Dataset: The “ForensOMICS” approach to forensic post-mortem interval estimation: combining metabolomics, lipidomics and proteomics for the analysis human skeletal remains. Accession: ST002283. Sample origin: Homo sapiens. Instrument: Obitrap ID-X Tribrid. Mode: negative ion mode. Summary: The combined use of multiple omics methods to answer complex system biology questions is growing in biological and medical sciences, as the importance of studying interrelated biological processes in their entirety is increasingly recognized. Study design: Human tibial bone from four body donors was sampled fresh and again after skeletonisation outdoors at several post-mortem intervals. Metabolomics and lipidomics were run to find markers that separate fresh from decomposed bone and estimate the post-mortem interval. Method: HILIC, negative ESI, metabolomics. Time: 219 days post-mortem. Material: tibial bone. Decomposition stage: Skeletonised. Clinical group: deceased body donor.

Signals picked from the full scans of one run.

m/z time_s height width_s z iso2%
721.512 262 3.6e4 6 - -
821.702 262 3.1e4 9 - -
1087.623 262 2.7e4 5 - -
618.474 263 9.7e4 7 1 -
557.416 263 3.3e4 6 - -
715.496 263 3.0e4 7 1 -
1053.632 264 7.6e4 11 1 -
1047.703 264 3.0e4 17 - -
774.375 264 2.8e4 48 - -
687.321 264 2.7e4 5 - -
1025.605 265 7.5e4 6 1 53
645.459 265 6.7e4 6 1 -
451.413 265 5.8e4 5 1 -
535.471 265 5.7e4 9 1 -
1051.627 265 4.9e4 11 1 -
1035.631 265 4.7e4 6 1 -
719.480 265 4.4e4 6 - -
507.367 265 3.6e4 5 - -
756.561 265 1.1e5 7 1 17
789.538 265 3.0e4 6 1 -
561.486 266 6.5e4 49 - -
611.497 266 2.7e4 5 - -
459.325 266 1.4e5 6 1 7
1076.653 266 3.3e4 10 - -
639.493 267 5.1e4 6 - -
903.548 267 4.3e4 8 1 -
661.465 267 3.0e4 6 1 -
1039.601 268 2.7e4 3 1 -
605.403 268 3.9e4 6 1 -
788.552 268 2.9e4 5 - -
1111.641 268 2.9e4 5 1 -
1049.629 269 1.6e5 8 1 -
632.490 269 1.4e5 8 1 -
789.571 269 1.3e5 12 1 -
779.544 269 7.6e4 11 - -
1075.651 269 5.6e4 10 - -
665.485 269 4.7e4 5 - -
1063.655 269 3.9e4 9 - -
588.835 269 3.6e4 43 - -
806.563 269 3.3e4 11 - -
633.434 269 3.2e4 5 - -
761.456 269 3.2e4 8 - -
705.468 270 8.6e4 8 - -
953.209 270 2.8e4 6 1 72
594.852 270 6.5e4 116 - -
606.322 271 3.8e4 16 - -
539.466 272 1.0e5 8 1 -
520.847 272 4.0e4 23 - -
536.503 272 1.4e5 6 1 -
819.547 272 5.3e4 6 - -
752.559 272 4.7e4 6 - -
1029.207 272 4.3e4 7 1 78
631.387 272 3.9e4 41 - -
627.445 272 2.9e4 18 - -
1104.704 273 1.1e5 6 1 -
741.527 273 4.7e4 7 1 40
625.430 273 1.1e5 49 - -
1068.728 273 6.0e4 6 1 -
1131.723 273 4.7e4 7 1 -
1069.636 273 2.8e4 8 - -
642.475 274 8.3e4 8 - -
751.556 274 8.2e4 7 - -
820.551 274 2.8e4 6 - -
986.613 274 2.7e4 5 - -
1114.733 274 3.9e4 5 1 -
564.461 275 6.9e4 6 1 -
657.402 275 6.7e4 45 - -
639.493 275 6.6e4 7 1 -
1106.705 275 4.9e4 6 1 -
643.420 275 3.8e4 6 - -
729.511 276 4.6e4 6 - -
1130.720 276 3.7e4 6 - -
453.393 276 3.1e4 5 - -
446.261 276 3.0e4 21 - -
554.367 276 2.8e4 7 - -
581.512 276 1.2e5 6 1 -
517.298 276 5.5e4 58 - -
646.505 276 3.6e4 5 - -
719.484 277 5.5e4 8 - -
656.822 277 3.7e4 23 - -
593.403 277 4.1e4 9 1 -
607.326 277 3.4e4 6 - -
469.378 278 1.1e5 5 1 -
1039.620 278 1.0e5 11 1 -
562.518 278 7.7e4 15 - -
647.474 278 6.0e4 6 - -
573.317 278 2.9e4 6 - -
522.320 279 9.5e4 6 1 -
1035.703 279 9.3e4 7 1 28
559.518 279 1.1e5 7 1 -
1025.674 279 6.3e4 7 1 57
495.301 279 4.0e4 6 1 -
1041.620 280 4.8e4 12 - -
563.522 280 3.8e4 9 - -
720.488 280 3.4e4 6 - -
587.432 281 5.3e4 6 1 -
844.413 281 3.2e4 17 - -
1009.687 281 2.8e4 5 - -
382.309 282 1.4e5 6 1 -
603.483 282 6.9e4 7 1 -
706.519 282 3.7e4 5 - -
807.500 282 2.7e4 10 - -
361.124 282 4.8e4 72 - -
448.848 282 3.1e4 42 - -
1089.680 284 1.6e5 7 - -
642.475 284 8.2e4 7 - -
1106.671 284 7.1e4 7 1 -
705.516 284 6.3e4 6 - -
1179.647 284 5.7e4 7 - -
1017.658 284 4.4e4 6 - -
1157.671 284 3.3e4 6 1 -
630.476 284 2.7e4 7 - -
662.839 285 4.9e4 46 - -
1177.642 285 1.6e5 7 1 -
611.498 285 3.5e4 7 1 -
461.304 285 3.5e4 5 1 -
643.478 285 3.4e4 8 - -
644.490 286 7.7e4 6 1 -
626.433 287 5.4e4 47 - -
803.554 288 1.3e5 7 1 18
824.562 288 9.5e4 6 1 -
606.414 288 4.3e4 5 1 -
795.499 288 2.9e4 19 - -
751.556 289 1.6e5 6 1 14
741.527 289 9.7e4 7 1 38
865.532 289 8.1e4 5 1 23
535.383 289 3.9e4 16 - -
1145.739 289 1.1e5 6 - -
552.461 289 7.0e4 6 1 -
846.562 289 3.3e4 7 - -
625.513 290 5.0e4 6 - -
798.812 290 2.8e4 51 - -
1082.744 290 1.4e5 7 1 29
767.543 290 1.2e5 8 - -
768.546 290 1.2e5 7 1 -
1128.749 290 1.1e5 7 1 24
1196.736 290 7.0e4 6 1 -
730.510 290 5.2e4 11 - -
794.562 290 5.2e4 9 1 -
1144.735 290 4.1e4 7 - -
819.542 290 3.5e4 7 1 -
891.548 291 8.8e4 7 - -
1146.741 291 6.8e4 7 1 -
844.666 291 5.8e4 7 1 -
845.558 291 5.7e4 6 - -
1108.758 291 2.9e4 7 1 -
658.506 292 1.0e5 7 1 -
646.506 292 5.1e4 7 - -
575.354 292 3.1e4 7 - -
622.346 292 2.8e4 8 - -
497.338 293 9.5e4 7 1 35
770.545 293 2.8e4 6 - -
851.517 294 1.1e5 7 1 22
524.357 294 1.1e5 6 1 -
735.526 294 9.9e4 7 1 -
621.344 294 7.9e4 6 - -
476.385 294 3.2e4 6 - -
547.438 294 3.2e4 8 - -
383.144 294 3.1e4 34 - -
780.545 294 1.5e5 8 - -
1127.651 294 1.2e5 8 1 83
1137.680 294 9.4e4 6 1 26
805.526 294 5.4e4 6 1 -
474.339 294 2.8e4 6 1 -
663.565 295 7.1e4 6 1 -
453.429 295 3.1e4 6 - -
831.543 296 1.5e5 7 1 12
1111.665 296 1.2e5 7 1 -
396.289 296 7.9e4 5 1 -
802.567 296 6.0e4 8 1 -
776.550 296 2.8e4 6 - -
525.450 296 9.5e4 7 1 -
781.548 296 6.7e4 11 1 -
505.330 296 6.1e4 6 1 -
475.155 296 2.8e4 91 - -
1091.668 297 5.6e4 8 1 -
627.401 297 5.3e4 6 1 -
654.420 297 3.9e4 7 1 -
585.390 297 3.5e4 7 1 -
1025.674 297 2.8e4 7 - -
595.419 297 9.0e4 8 1 -
1063.645 299 1.4e5 7 1 40
411.382 299 1.1e5 24 - -
1120.688 299 7.5e4 7 1 -
1035.703 299 4.8e4 9 - -
656.490 299 4.4e4 7 1 -
789.480 299 4.3e4 7 1 -
1031.674 299 3.5e4 9 - -
721.494 300 8.1e4 8 1 -
1171.685 300 2.9e4 10 1 -
412.386 301 3.4e4 15 - -
793.511 301 2.9e4 7 - -
1191.657 301 1.6e5 9 1 34
1105.703 301 4.5e4 8 - -
1040.685 301 3.0e4 8 - -
1051.717 302 5.6e4 6 - -
649.490 302 5.3e4 6 - -
619.419 302 3.1e4 6 - -
857.469 302 2.8e4 6 - -
803.586 302 3.3e4 7 1 -
1032.678 302 2.9e4 8 - -
682.535 303 6.0e4 7 1 -
697.407 303 2.9e4 14 - -
602.479 304 6.6e4 7 1 -
746.503 304 5.0e4 7 1 -
779.542 304 4.0e4 6 - -
775.472 304 3.1e4 7 - -
821.515 304 5.2e4 11 1 -
1024.699 305 5.5e4 7 1 -
395.387 305 3.2e4 5 - -
745.499 305 1.0e5 7 - -
789.571 305 9.3e4 8 - -
547.438 306 4.7e4 6 1 -
880.588 306 4.5e4 6 1 -
943.572 306 4.2e4 6 1 -
878.573 306 3.0e4 7 - -
474.357 306 4.2e4 6 - -
590.452 306 3.9e4 5 - -
472.238 307 2.9e4 45 - -
790.568 307 9.4e4 9 1 13
644.491 307 6.1e4 9 - -
889.553 307 4.7e4 11 - -
563.502 307 4.3e4 21 - -
655.422 307 3.1e4 4 1 -
628.495 308 1.4e5 7 1 -
1141.667 308 1.1e5 6 1 71
1151.696 308 9.4e4 7 1 26
589.448 308 8.8e4 7 - -
625.514 308 6.2e4 6 1 -
705.549 308 5.1e4 7 1 -
1168.686 308 3.0e4 6 - -
812.507 309 3.3e4 4 - -
1125.680 310 1.5e5 10 1 33
731.564 310 1.1e5 9 - -
573.453 310 4.9e4 5 - -
877.495 310 3.1e4 9 - -
890.556 310 3.0e4 12 - -
945.198 310 7.2e4 7 1 68
883.207 310 4.6e4 7 - -
822.602 310 4.5e4 9 - -
991.188 311 1.0e5 5 1 72
732.567 311 5.6e4 10 - -
1198.002 311 4.4e4 8 1 -
916.223 311 3.4e4 5 1 71
821.597 312 6.3e4 11 - -
895.557 312 5.2e4 10 1 -
634.464 312 3.8e4 6 - -
811.493 312 3.2e4 9 - -
1116.655 312 1.4e5 9 1 44
567.480 312 1.2e5 7 1 -
882.209 312 1.2e5 7 - -
813.489 312 3.4e4 13 - -
797.703 312 2.9e4 12 1 -
467.436 313 3.2e4 8 - -
1035.703 313 3.0e4 7 - -
743.616 313 3.0e4 41 1 -
1066.709 314 6.8e4 6 - -
1003.713 314 4.1e4 6 - -
639.529 315 1.2e5 6 1 -
679.489 315 5.1e4 6 1 -
823.718 315 4.0e4 7 1 -
506.333 315 3.7e4 7 - -
672.522 316 7.8e4 6 1 -
1067.713 316 4.3e4 9 1 -
1163.695 316 3.6e4 7 - -
676.495 316 2.7e4 9 - -
708.487 316 4.8e4 7 - -
559.432 316 4.3e4 9 1 -
712.546 316 3.4e4 7 - -
505.330 317 9.1e4 6 - -
495.301 317 5.1e4 7 1 -
532.377 317 3.0e4 6 - -
459.325 317 1.4e5 7 1 -
1108.686 317 1.2e5 6 1 33
1107.683 317 7.8e4 6 - -
589.448 317 6.7e4 7 1 -
468.963 317 6.3e4 6 1 59
1142.765 317 5.7e4 6 1 -
1117.710 317 5.6e4 9 - -
871.575 317 5.2e4 9 - -
1159.755 317 4.8e4 11 1 -
466.966 317 4.8e4 6 - -
595.376 317 4.1e4 6 1 -
1137.680 317 3.1e4 7 - -
646.442 317 3.0e4 5 - -
937.805 317 2.8e4 6 - -
482.315 317 2.8e4 6 - -
1132.736 318 1.2e5 7 1 46
1089.660 318 9.4e4 7 1 -
1096.758 318 5.8e4 8 1 -
1067.641 318 5.6e4 7 1 66
820.578 318 4.8e4 9 - -
787.518 318 4.4e4 6 1 -
1158.751 318 2.9e4 13 - -
1045.691 318 2.8e4 9 1 -
793.558 319 1.5e5 7 - -
917.564 319 8.9e4 8 1 26
658.506 319 3.4e4 5 - -
546.487 319 8.2e4 12 1 -
1063.644 319 7.9e4 7 1 32
561.453 319 4.7e4 5 1 -
872.579 319 3.2e4 10 - -
512.876 319 2.7e4 20 - -
453.429 320 3.0e4 8 - -
777.634 320 9.1e4 6 1 -
633.434 321 4.7e4 5 1 -
732.524 321 2.8e4 9 1 -
842.598 321 3.1e4 7 - -
672.458 322 4.5e4 13 - -
809.514 322 4.7e4 12 - -
401.923 322 3.6e4 13 - -
537.898 322 2.9e4 87 - -
733.499 323 9.2e4 9 1 -
624.452 323 4.8e4 7 - -
730.825 323 3.5e4 23 - -
827.506 324 5.4e4 8 - -
877.553 324 5.2e4 7 1 -
862.583 324 3.2e4 7 - -
1189.750 324 9.5e4 6 1 -
903.569 324 8.2e4 8 1 -
805.586 324 8.0e4 8 1 -
719.565 324 7.8e4 6 1 -
836.615 324 6.5e4 9 - -
832.604 324 6.4e4 7 - -
1085.914 324 6.1e4 5 - -
891.510 324 4.6e4 8 - -
857.564 324 3.8e4 8 - -
825.507 324 3.7e4 9 1 -
793.510 324 3.6e4 6 - -
801.488 324 3.2e4 5 1 -
865.497 325 3.0e4 3 - -
819.528 325 3.4e4 7 1 -
835.612 326 1.2e5 8 - -
908.570 326 8.4e4 9 - -
909.572 326 8.2e4 11 1 -
1086.918 326 3.9e4 7 - -
745.546 326 1.4e5 7 1 18
595.503 327 3.2e4 6 - -
813.533 327 2.8e4 7 - -
696.550 327 1.4e5 7 1 -
1191.764 327 8.7e4 7 1 33
1140.698 327 6.7e4 7 - -
633.495 327 2.8e4 6 - -
616.495 328 5.2e4 8 1 -
474.357 328 3.5e4 5 - -
1028.229 328 2.8e4 3 - -
1129.668 328 1.3e5 6 1 54
518.383 328 1.3e5 6 1 15
472.377 328 8.1e4 6 1 -
535.373 328 7.6e4 5 1 -
845.543 328 7.0e4 6 1 -
817.530 328 3.0e4 6 - -
1139.696 329 9.7e4 6 - -
1039.763 329 3.4e4 11 1 -
915.595 329 3.1e4 5 1 -
629.440 329 3.1e4 6 - -
632.360 330 5.2e4 6 - -
679.524 330 4.4e4 8 1 -
1104.227 330 3.0e4 4 1 74
510.349 330 2.9e4 9 - -
446.374 330 1.6e5 6 1 -
453.429 330 5.1e4 7 1 -
497.261 330 2.7e4 7 - -
683.421 331 6.2e4 10 - -
584.487 331 3.8e4 6 1 -
467.445 332 1.4e5 8 1 -
1117.711 332 4.6e4 7 1 -
614.497 332 3.2e4 5 - -
677.521 333 6.0e4 6 1 -
642.511 333 3.3e4 7 - -
555.380 333 3.3e4 6 - -
1053.636 333 3.3e4 6 1 43
1103.682 333 2.8e4 10 1 -
885.591 334 1.2e5 8 1 12
834.593 334 8.9e4 6 - -
1107.683 334 6.2e4 10 - -
1081.665 334 4.9e4 10 - -
517.460 334 4.5e4 21 - -
679.386 334 4.0e4 5 1 -
707.516 334 3.7e4 5 - -
673.490 334 3.5e4 5 - -
582.398 334 3.2e4 7 - -
532.398 334 5.3e4 6 1 -
1109.684 334 4.7e4 10 1 -
856.613 335 3.9e4 5 1 -
549.388 335 2.9e4 4 - -
931.579 335 1.5e5 8 1 -
469.911 335 3.7e4 70 - -
1094.668 335 3.1e4 17 - -
1105.710 336 4.9e4 6 1 -
1091.687 336 3.0e4 10 1 -
532.376 336 2.7e4 6 - -
1095.680 337 1.2e5 7 1 55
493.460 337 4.4e4 6 - -
1093.669 337 3.6e4 14 - -
691.489 337 2.7e4 5 - -
1077.659 338 1.1e5 6 1 -
431.351 338 4.6e4 8 1 -
668.473 338 3.2e4 7 - -
543.436 338 2.9e4 6 - -
